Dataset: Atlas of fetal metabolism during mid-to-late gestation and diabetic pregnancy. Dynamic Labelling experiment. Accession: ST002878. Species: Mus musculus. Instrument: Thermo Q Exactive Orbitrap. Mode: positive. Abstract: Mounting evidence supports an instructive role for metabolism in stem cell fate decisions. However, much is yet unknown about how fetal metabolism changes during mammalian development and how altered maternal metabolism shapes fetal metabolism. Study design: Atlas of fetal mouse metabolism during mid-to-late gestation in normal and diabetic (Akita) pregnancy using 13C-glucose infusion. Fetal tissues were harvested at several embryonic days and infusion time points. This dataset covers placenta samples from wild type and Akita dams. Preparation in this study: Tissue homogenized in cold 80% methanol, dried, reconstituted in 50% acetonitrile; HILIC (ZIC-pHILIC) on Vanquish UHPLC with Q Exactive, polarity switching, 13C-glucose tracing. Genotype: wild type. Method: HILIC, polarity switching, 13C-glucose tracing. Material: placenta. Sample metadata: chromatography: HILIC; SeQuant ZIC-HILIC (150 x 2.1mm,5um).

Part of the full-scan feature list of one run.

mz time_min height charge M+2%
306.0924 7.75 2.7e4 - -
890.2090 7.75 2.7e4 - -
112.1165 7.75 2.7e4 - -
258.0735 7.75 2.6e4 - -
178.1225 7.75 2.5e4 - -
212.0784 7.75 2.4e4 - -
273.0736 7.75 2.2e4 - -
315.1576 7.75 1.8e4 - -
121.0285 7.75 1.4e4 - -
673.1888 7.75 1.4e4 - -
192.0320 7.75 1.3e4 - -
323.2275 7.75 1.0e4 - -
237.1956 7.75 1.0e4 - -
214.0710 7.75 9.1e3 - -
153.1021 7.75 7.9e3 - -
101.0600 7.80 9.5e4 - -
212.1048 7.80 8.1e4 - -
100.0760 7.80 7.6e4 - -
280.2630 7.80 7.0e4 - -
88.0398 7.80 6.7e4 - -
170.0390 7.80 6.6e4 - -
266.1230 7.80 5.7e4 - -
293.0905 7.80 4.7e4 - -
204.1341 7.80 3.7e4 - -
213.1230 7.80 3.3e4 - -
222.1071 7.80 3.2e4 - -
361.1820 7.80 3.2e4 - -
112.0507 7.80 3.0e4 - -
344.0651 7.80 2.9e4 - -
425.1954 7.80 2.8e4 - -
635.1562 7.80 2.6e4 - -
326.0298 7.80 2.3e4 - -
190.0143 7.80 2.1e4 - -
256.2629 7.80 1.9e4 - -
559.1760 7.80 1.8e4 - -
292.0455 7.80 1.3e4 - -
313.0662 7.80 1.3e4 - -
625.1244 7.80 1.2e4 - -
280.0963 7.80 1.1e4 - -
318.1291 7.80 1.1e4 - -
234.0423 7.80 8.6e3 - -
226.1068 7.80 7.2e3 - -
111.0444 7.80 7.1e3 - -
190.0707 7.85 9.7e4 - -
227.1133 7.85 6.6e4 - -
249.1440 7.85 6.2e4 - -
363.1355 7.85 5.5e4 - -
135.0222 7.85 2.9e4 - -
231.1336 7.85 2.9e4 - -
190.0254 7.85 2.6e4 - -
276.1183 7.85 2.6e4 - -
212.0533 7.85 2.3e4 - -
198.0888 7.85 1.9e4 - -
619.1055 7.85 1.5e4 - -
137.0960 7.85 1.0e4 - -
435.1266 7.90 1.1e5 - -
76.0399 7.90 1.1e5 - -
88.0761 7.90 1.0e5 - -
427.1498 7.90 8.8e4 - -
503.1293 7.90 7.1e4 - -
332.0378 7.90 5.9e4 - -
203.1134 7.90 5.1e4 - -
172.0601 7.90 4.3e4 - -
175.0710 7.90 3.8e4 - -
150.0756 7.90 3.4e4 - -
118.0652 7.90 3.3e4 - -
112.1083 7.90 2.9e4 - -
245.1126 7.90 2.8e4 - -
546.2016 7.90 2.4e4 - -
116.1071 7.90 2.4e4 - -
130.0555 7.90 1.8e4 - -
323.1802 7.90 1.5e4 - -
384.2202 7.90 1.1e4 - -
124.0506 7.90 8.8e3 - -
198.0522 7.95 1.1e5 - -
175.1075 7.95 9.9e4 - -
568.1833 7.95 9.4e4 1 -
131.0338 7.95 7.5e4 - -
149.0575 7.95 5.9e4 - -
119.0582 7.95 5.7e4 - -
471.1024 7.95 5.6e4 - -
525.1112 7.95 5.1e4 - -
254.0183 7.95 4.1e4 - -
152.0736 7.95 4.1e4 - -
460.1924 7.95 3.9e4 - -
226.0371 7.95 3.3e4 - -
172.0716 7.95 2.8e4 - -
252.1072 7.95 2.7e4 - -
308.0897 7.95 2.4e4 - -
331.1104 7.95 2.3e4 - -
98.9831 7.95 1.9e4 - -
100.0509 7.95 1.7e4 - -
448.1198 7.95 1.1e4 - -
100.1124 7.95 9.1e3 - -
265.1387 8.01 9.9e4 - -
212.1060 8.01 9.5e4 - -
170.0422 8.01 6.1e4 - -
260.0264 8.01 5.2e4 - -
246.1556 8.01 5.1e4 - -
195.0025 8.01 4.7e4 - -
189.0979 8.01 3.9e4 - -
164.0914 8.01 3.9e4 - -
147.1128 8.01 1.2e4 - -
249.1074 8.06 1.1e5 - -
115.0868 8.06 1.1e5 - -
114.0551 8.06 6.6e4 - -
214.0583 8.06 5.5e4 - -
133.0970 8.06 4.1e4 - -
156.9635 8.06 3.5e4 - -
130.0974 8.06 2.8e4 - -
141.0658 8.06 2.3e4 - -
70.0657 8.06 2.1e4 - -
106.0865 8.06 2.0e4 - -
251.0539 8.06 2.0e4 - -
576.1910 8.06 1.6e4 - -
196.0602 8.06 1.4e4 - -
116.0708 8.11 1.0e5 - -
88.1125 8.11 8.2e4 - -
218.1496 8.11 8.1e4 - -
190.1072 8.11 3.2e4 - -
425.0432 8.11 2.4e4 - -
246.0790 8.11 2.3e4 - -
291.0678 8.11 2.0e4 - -
264.0894 8.11 1.1e4 - -
113.1186 8.11 1.1e4 - -
156.0420 8.11 1.0e4 - -
124.9960 8.11 6.3e3 - -
412.1121 8.17 1.0e5 1 -
146.9818 8.17 8.0e4 - -
184.0868 8.17 7.8e4 - -
184.0571 8.17 4.6e4 - -
184.0896 8.17 3.4e4 - -
248.1598 8.17 2.3e4 - -
187.1264 8.17 2.0e4 - -
253.1083 8.17 1.7e4 - -
158.1173 8.17 1.6e4 - -
139.0501 8.17 1.5e4 - -
290.2681 8.17 1.4e4 - -
80.9732 8.17 1.4e4 - -
271.1432 8.17 1.4e4 - -
139.1228 8.17 1.4e4 - -
279.1584 8.17 1.3e4 - -
80.0500 8.17 1.3e4 - -
121.9662 8.17 9.5e3 - -
136.0756 8.17 8.0e3 - -
176.0550 8.22 1.0e5 - -
74.0242 8.22 8.2e4 - -
158.0447 8.22 8.1e4 - -
351.2117 8.22 8.0e4 - -
298.0962 8.22 7.8e4 - -
361.0737 8.22 7.6e4 - -
86.0970 8.22 6.2e4 - -
417.1421 8.22 5.8e4 - -
263.0491 8.22 5.5e4 - -
198.0365 8.22 4.4e4 - -
161.0919 8.22 3.9e4 - -
168.0685 8.22 3.7e4 - -
193.1331 8.22 3.5e4 - -
384.1140 8.22 3.5e4 - -
366.0236 8.22 3.1e4 - -
582.2092 8.22 2.9e4 - -
610.2309 8.22 2.9e4 - -
473.1372 8.22 2.8e4 - -
449.0869 8.22 2.5e4 - -
325.1118 8.22 2.2e4 - -
137.0548 8.22 2.0e4 - -
186.2215 8.22 1.9e4 - -
187.1073 8.22 1.6e4 - -
224.0275 8.22 1.5e4 - -
167.1069 8.22 1.5e4 - -
168.9632 8.22 1.4e4 - -
71.0728 8.22 1.4e4 - -
156.1016 8.22 1.2e4 - -
131.1624 8.22 1.1e4 - -
171.1380 8.22 1.1e4 - -
71.0716 8.22 9.0e3 - -
115.0755 8.22 7.8e3 - -
178.0085 8.27 1.1e5 - -
340.0274 8.27 1.0e5 - -
365.1045 8.27 9.9e4 1 -
374.0949 8.27 6.1e4 - -
480.0997 8.27 6.1e4 - -
219.0973 8.27 6.0e4 - -
155.1065 8.27 5.8e4 - -
360.1492 8.27 4.7e4 - -
285.1188 8.27 3.9e4 - -
203.0474 8.27 3.7e4 - -
504.1782 8.27 3.6e4 - -
252.0638 8.27 3.1e4 - -
457.1674 8.27 3.0e4 - -
345.1046 8.27 3.0e4 - -
98.0604 8.27 2.9e4 - -
157.0606 8.27 2.0e4 - -
119.0856 8.27 1.1e4 - -
260.0736 8.32 9.6e4 - -
113.0001 8.32 6.6e4 - -
238.0915 8.32 4.8e4 - -
134.0811 8.32 3.7e4 - -
144.1018 8.32 2.5e4 - -
284.1712 8.32 2.4e4 - -
